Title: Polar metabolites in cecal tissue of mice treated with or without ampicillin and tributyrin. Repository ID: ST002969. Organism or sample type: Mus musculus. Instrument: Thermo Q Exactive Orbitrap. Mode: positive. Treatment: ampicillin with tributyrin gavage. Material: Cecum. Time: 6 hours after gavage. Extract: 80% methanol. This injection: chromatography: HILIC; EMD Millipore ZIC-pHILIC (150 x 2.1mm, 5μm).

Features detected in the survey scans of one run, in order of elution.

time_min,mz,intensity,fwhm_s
16.14,138.055,1.9e5,17
16.14,216.014,1.8e5,17
16.14,197.066,1.6e5,17
16.14,84.081,1.5e5,72
16.14,261.119,1.2e5,18
16.14,168.065,1.1e5,18
16.14,122.995,1.1e5,11
16.14,123.979,9.2e4,7
16.14,226.038,8.5e4,15
16.14,359.255,8.5e4,20
16.14,405.009,8.3e4,15
16.15,845.150,4.0e5,11
16.15,819.125,2.9e5,13
16.15,445.061,2.2e5,17
16.15,483.046,1.5e5,13
16.15,616.045,1.3e5,15
16.17,343.113,4.6e5,13
16.17,301.152,4.4e5,17
16.17,195.017,1.4e5,13
16.17,247.129,1.3e5,17
16.17,231.988,8.9e4,13
16.17,422.036,8.9e4,11
16.17,386.180,8.8e4,11
16.17,152.055,8.3e4,13
16.17,87.055,8.1e4,159
16.17,255.064,8.0e4,17
16.18,664.172,1.7e5,17
16.18,507.134,1.4e5,15
16.18,625.116,1.4e5,17
16.18,661.164,1.1e5,17
16.18,461.035,9.3e4,17
16.20,324.059,9.6e5,15
16.20,137.046,6.9e5,9
16.20,112.050,4.5e5,20
16.20,249.999,2.8e5,17
16.20,247.140,2.6e5,26
16.20,133.074,1.6e5,13
16.21,450.128,6.4e5,20
16.21,596.240,2.5e5,18
16.21,775.134,2.3e5,11
